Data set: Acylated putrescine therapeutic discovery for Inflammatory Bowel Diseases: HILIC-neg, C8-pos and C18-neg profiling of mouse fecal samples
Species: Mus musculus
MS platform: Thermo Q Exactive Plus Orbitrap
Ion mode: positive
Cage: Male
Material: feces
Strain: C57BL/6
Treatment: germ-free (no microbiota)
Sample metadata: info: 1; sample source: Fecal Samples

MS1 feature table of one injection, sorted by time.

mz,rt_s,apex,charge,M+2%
787.595,520,5.0e5,1,-
614.213,520,4.2e5,-,-
812.939,520,4.8e5,-,-
767.541,520,2.5e5,1,-
876.313,520,1.9e5,-,-
613.962,520,3.6e5,1,-
830.568,520,2.0e5,1,-
411.770,520,1.9e5,-,-
756.552,521,9.3e5,1,-
874.555,521,3.6e5,-,-
718.575,521,3.2e5,-,-
603.535,521,3.1e5,1,-
824.539,521,2.5e5,1,-
812.625,521,9.7e5,1,13
790.641,521,6.3e5,1,12
766.538,521,5.2e5,-,-
797.929,521,4.9e5,1,-
602.956,521,4.1e5,-,-
650.736,521,4.1e5,-,-
880.591,521,3.5e5,1,17
650.987,521,2.8e5,-,-
661.492,521,2.8e5,2,-
698.267,521,2.4e5,-,-
863.565,521,1.7e5,1,-
861.972,521,1.6e5,3,-
603.206,521,5.9e5,-,-
798.598,521,4.4e5,-,-
861.638,521,2.2e5,-,-
627.535,522,4.6e5,1,-
603.708,522,2.4e5,-,-
887.565,522,2.4e5,1,-
502.317,523,2.2e5,-,-
904.592,523,8.6e5,1,18
798.263,523,6.3e5,-,-
603.458,523,3.8e5,-,-
909.548,523,2.7e5,1,-
650.485,523,2.6e5,-,-
523.472,523,2.6e5,1,-
384.371,523,1.9e5,-,-
707.559,523,1.8e5,1,-
639.730,523,4.1e5,-,-
846.627,523,1.8e5,3,-
831.952,524,1.9e5,-,-
731.606,524,7.1e5,1,11
383.367,524,6.4e5,-,-
599.408,524,3.4e5,1,-
564.535,524,2.2e5,1,-
629.454,524,4.8e5,1,13
622.541,524,3.8e5,-,-
639.981,524,2.8e5,-,-
676.002,524,1.7e5,-,-
628.723,525,3.4e5,-,-
563.465,525,1.1e6,1,7
558.509,525,6.0e5,1,8
687.260,525,2.4e5,2,-
790.576,525,2.2e5,1,-
610.532,525,2.1e5,-,-
676.504,525,1.9e5,-,-
832.621,525,1.7e5,-,-
832.286,525,2.4e5,-,-
552.433,526,1.1e6,1,16
748.528,526,6.3e5,1,-
792.595,526,2.7e5,-,-
676.253,526,2.2e5,2,-
583.451,526,8.3e5,1,-
817.611,526,4.6e5,-,-
551.425,526,3.9e5,-,-
796.585,526,3.5e5,1,-
637.459,526,2.3e5,1,-
628.473,527,2.3e5,2,-
750.541,527,1.7e5,-,-
817.945,527,3.4e5,-,-
665.246,527,2.6e5,-,-
834.600,527,1.9e5,-,-
601.477,528,1.8e5,1,-
665.532,529,8.7e5,1,11
617.717,529,4.5e5,2,-
617.967,529,3.5e5,-,-
665.499,529,3.0e5,-,-
700.528,529,6.2e5,1,13
817.276,529,2.9e5,-,-
502.316,529,2.7e5,-,-
764.556,529,2.7e5,1,-
796.626,529,1.6e5,1,-
850.555,529,5.3e5,1,14
788.555,529,3.6e5,1,-
867.545,529,3.2e5,1,-
664.996,529,2.2e5,-,-
832.582,529,1.6e5,-,-
718.538,529,5.5e5,1,-
617.466,529,3.4e5,-,-
746.510,529,3.2e5,1,-
660.577,529,2.4e5,-,-
643.484,529,2.2e5,-,-
399.770,530,1.8e5,-,-
818.279,530,1.7e5,-,-
663.496,530,7.7e5,1,-
653.989,530,2.4e5,2,-
693.408,530,1.9e5,-,-
702.021,530,1.6e5,-,-
658.540,531,6.4e5,1,16
599.503,531,5.9e5,1,-
726.537,531,4.1e5,-,-
866.642,531,1.7e5,-,-
337.273,531,8.1e5,-,-
692.405,531,4.8e5,2,-
683.502,531,2.9e5,1,-
851.632,531,2.1e5,-,-
712.776,531,1.7e5,-,-
675.567,531,6.2e5,1,17
566.551,531,2.9e5,1,-
366.139,532,2.5e5,1,-
690.763,532,2.2e5,2,-
691.014,532,1.8e5,-,-
588.533,532,1.8e5,1,-
906.606,532,1.7e5,1,-
809.604,532,4.0e5,-,-
654.240,532,3.1e5,-,-
774.542,532,2.5e5,1,-
678.546,532,2.1e5,1,-
338.277,532,2.1e5,-,-
782.595,532,2.0e5,1,-
836.958,532,3.1e5,-,-
643.233,532,3.0e5,-,-
631.976,532,2.7e5,-,-
591.440,533,1.7e5,-,-
679.506,533,1.7e5,2,-
423.399,533,1.9e5,1,-
679.756,533,2.5e5,2,-
642.982,533,1.9e5,-,-
842.672,533,6.0e5,1,22
794.610,533,5.7e5,1,-
864.654,534,9.6e5,1,16
598.541,534,3.0e5,1,-
772.629,534,2.8e5,1,-
837.293,534,2.6e5,-,-
705.413,534,3.8e5,2,-
748.585,534,2.3e5,1,-
668.751,534,1.8e5,-,-
632.227,534,3.6e5,2,-
814.505,534,2.0e5,1,-
668.499,534,1.9e5,-,-
605.454,534,1.7e5,-,-
826.638,535,2.0e5,1,-
601.423,536,1.0e6,1,10
834.601,536,7.1e5,1,-
792.554,536,2.9e5,1,-
836.621,536,2.5e5,-,-
705.526,536,1.9e5,-,-
385.383,536,1.8e5,-,-
612.182,536,9.6e5,1,-
397.383,536,1.1e6,1,7
613.423,536,5.0e5,1,-
609.594,536,1.7e5,1,-
792.590,537,5.0e5,1,-
610.483,537,2.3e5,-,-
614.180,537,1.6e5,-,-
627.497,537,2.8e5,1,-
647.239,537,1.7e5,-,-
523.509,537,6.0e5,1,8
545.491,537,2.5e5,1,-
573.407,537,1.7e5,1,-
657.994,537,1.7e5,-,-
652.660,537,1.7e5,-,-
726.543,538,4.5e5,1,-
505.498,538,2.4e5,1,-
824.556,538,2.1e5,1,-
376.297,538,1.9e5,-,-
554.551,538,1.9e5,-,-
770.606,538,4.8e5,-,-
893.561,538,4.3e5,-,-
577.480,538,3.3e5,-,-
646.988,538,3.0e5,-,-
790.612,538,1.7e5,-,-
856.639,538,1.6e5,-,-
876.571,538,5.6e5,1,-
719.577,538,2.9e5,-,-
412.778,539,2.4e5,2,-
789.610,539,9.2e5,-,-
646.738,539,3.3e5,-,-
657.495,539,1.8e5,-,-
766.537,539,3.0e5,1,-
590.548,539,2.5e5,1,-
894.564,539,2.0e5,1,-
832.582,539,1.1e6,1,-
720.590,539,6.4e5,1,13
718.575,539,6.3e5,-,-
568.567,539,2.9e5,1,-
771.610,539,2.4e5,1,-
572.525,539,1.6e5,-,-
790.535,540,2.7e5,1,-
900.570,540,1.9e5,1,-
502.316,540,1.7e5,-,-
657.744,540,2.1e5,-,-
646.487,540,2.4e5,1,-
313.273,542,1.1e6,1,-
575.503,542,9.8e5,1,8
337.273,542,6.8e5,1,-
659.503,542,2.0e5,1,-
683.261,542,2.0e5,-,-
651.568,542,2.9e5,1,20
593.514,542,2.8e5,1,-
774.601,542,5.5e5,1,14
856.305,542,2.0e5,-,-
983.875,543,7.5e5,1,28
699.915,543,2.4e5,2,-
550.218,543,2.1e5,1,38
366.139,543,2.1e5,-,-
699.413,544,3.5e5,1,-
565.567,544,9.3e5,1,8
660.997,545,1.8e5,-,-
790.560,545,5.8e5,-,-
661.248,546,2.5e5,2,-
631.413,546,2.2e5,1,-
796.624,546,1.7e5,1,-
828.521,546,3.7e5,1,24
791.563,546,2.8e5,-,-
592.449,546,1.8e5,-,-
661.498,547,2.0e5,-,-
475.415,547,1.0e6,1,-
724.525,547,2.9e5,1,-
564.526,547,2.6e5,-,-
569.433,547,5.1e5,1,9
419.352,547,3.6e5,1,-
589.531,547,3.6e5,1,-
399.399,547,2.8e5,-,-
834.598,547,2.3e5,1,-
502.316,548,1.9e5,-,-
531.477,548,2.4e5,1,-
675.508,548,1.9e5,-,-
770.569,548,5.9e5,1,-
665.511,548,4.4e5,1,14
752.561,548,3.9e5,1,-
656.618,548,3.5e5,-,-
578.530,548,2.5e5,-,-
601.519,549,9.8e5,1,11
660.557,549,4.1e5,1,-
677.583,549,2.1e5,-,-
337.273,549,6.1e5,1,-
619.530,549,5.7e5,1,-
339.289,550,6.0e5,1,-
675.759,550,2.0e5,-,-
639.566,550,4.7e5,-,-
1000.788,550,4.4e5,-,-
736.543,550,3.7e5,1,25
701.409,550,9.5e5,1,15
674.439,550,4.1e5,2,-
708.510,550,3.1e5,-,-
327.078,551,2.3e5,-,-
747.406,551,1.8e5,1,-
1001.792,551,3.0e5,1,-
762.560,551,2.7e5,1,-
730.634,551,2.3e5,1,-
898.518,551,2.6e5,1,-
760.640,551,2.1e5,-,-
776.560,551,3.4e5,1,-
607.390,551,2.8e5,1,-
569.514,551,2.7e5,1,-
735.590,551,1.9e5,1,-
554.551,551,1.8e5,-,-
949.538,551,1.8e5,-,-
682.634,552,3.3e5,1,-
800.616,552,2.6e5,1,-
759.637,552,3.9e5,-,-
588.547,552,6.3e5,-,-
868.675,552,3.1e5,1,-
949.873,552,2.7e5,3,-
804.578,552,2.6e5,1,-
607.470,553,6.6e5,1,9
502.316,553,2.0e5,-,-
674.515,555,3.0e5,1,-
624.556,555,2.6e5,1,-
728.559,555,9.0e5,1,14
802.677,555,6.5e5,1,14
629.512,555,4.1e5,1,-
688.609,555,3.4e5,1,15
770.606,555,2.9e5,1,-
810.599,555,7.7e5,-,-
794.606,555,3.1e5,-,-
772.621,555,2.9e5,-,-
774.541,555,1.8e5,-,-
366.139,556,2.1e5,-,-
706.421,556,4.3e5,2,-
811.602,556,3.9e5,-,-
795.610,556,1.8e5,-,-
768.552,556,1.8e5,-,-
791.626,556,1.8e5,-,-
761.606,556,3.1e5,-,-
773.625,556,1.6e5,-,-
838.632,557,2.9e5,1,24
662.572,557,2.2e5,1,-
667.527,558,3.9e5,1,-
668.655,558,1.8e5,1,-
678.601,558,3.4e5,1,-
850.674,558,1.9e5,1,-
656.619,559,3.6e5,1,12
649.517,559,2.2e5,1,-
817.613,559,2.2e5,1,22
577.518,560,8.9e5,1,-
595.530,560,2.6e5,1,-
339.289,560,5.8e5,1,-
814.632,560,5.2e5,1,-
1006.741,560,2.8e5,1,21
800.661,560,1.7e5,1,-
822.642,560,2.8e5,1,-
411.398,560,2.4e5,1,-
670.634,560,2.2e5,1,-
428.425,561,4.3e5,1,-
545.509,561,3.3e5,1,-
585.501,562,7.1e5,1,-
623.501,562,3.0e5,1,-
594.563,562,2.2e5,1,-
618.543,562,1.8e5,1,-
601.476,562,1.7e5,1,-
598.559,562,3.3e5,1,56
682.634,562,3.2e5,1,-
704.616,562,3.0e5,-,-
599.501,563,2.8e5,1,-
683.598,563,1.8e5,1,-
552.514,563,1.7e5,1,-
601.517,563,4.9e5,-,-
811.669,563,2.7e5,1,-
858.704,563,1.7e5,1,-
705.620,563,1.7e5,-,-
568.567,563,7.9e5,1,10
605.512,563,2.8e5,1,-
596.562,563,1.6e5,1,-
551.540,564,2.9e5,1,-
880.686,564,2.6e5,1,16
502.316,564,1.8e5,-,-
579.535,564,2.2e5,-,-
602.520,564,2.0e5,-,-
866.670,565,3.2e5,1,-
596.598,565,3.2e5,1,-
618.580,565,2.9e5,1,-
844.688,565,2.0e5,1,-
748.622,565,1.6e5,1,-
603.534,567,5.1e5,1,11
621.545,567,1.7e5,1,-
839.678,567,3.8e5,1,-
646.537,567,2.5e5,-,-
339.289,567,5.8e5,-,-
660.505,567,6.5e5,1,-
545.509,567,3.5e5,-,-
838.674,568,6.4e5,-,-
667.528,568,5.7e5,1,-
816.693,568,4.7e5,1,15
662.572,568,3.2e5,1,-
502.317,568,2.8e5,-,-
594.582,568,2.7e5,1,-
640.624,569,5.4e5,1,12
480.478,569,7.6e5,1,6
463.451,569,5.7e5,1,-
662.606,569,4.9e5,1,10
642.586,569,3.6e5,-,-
824.659,569,2.6e5,1,-
840.648,569,1.7e5,-,-
485.433,570,6.5e5,1,-
494.494,570,1.8e5,1,-
593.599,570,5.0e5,1,8
670.635,571,3.0e5,1,18
692.617,571,3.5e5,1,-
279.232,571,1.7e5,-,-
631.528,571,1.8e5,1,-
730.575,572,8.6e5,1,15
688.622,573,2.9e5,1,14
666.640,573,2.6e5,1,12
684.650,573,4.3e5,1,-
628.553,573,2.9e5,1,14
857.605,573,1.9e5,1,25
577.517,573,1.9e5,-,-
678.603,574,1.8e5,1,-
664.588,574,8.9e5,1,12
710.473,574,1.7e5,1,-
894.701,574,2.2e5,1,-
679.431,574,6.4e5,1,10
872.721,574,1.8e5,1,-
682.634,575,2.3e5,1,-
704.616,575,2.0e5,1,-
622.537,576,2.4e5,-,-
655.599,576,1.8e5,1,-
597.545,577,3.3e5,1,-
956.863,577,2.4e5,1,36
808.664,577,2.3e5,1,-
341.305,577,7.0e5,1,-
832.610,577,5.0e5,1,26
313.274,578,8.3e5,1,-
787.669,578,5.9e5,1,12
830.708,579,5.5e5,1,19
721.595,579,3.1e5,1,16
852.690,579,9.0e5,1,15
601.517,579,3.0e5,1,-
339.289,580,1.6e5,-,-
813.685,581,5.8e5,1,16
780.591,581,3.9e5,1,-
603.533,581,3.1e5,-,-
676.622,582,3.6e5,1,14
654.640,582,3.4e5,1,-
502.317,582,1.7e5,-,-
624.237,582,1.9e5,1,46
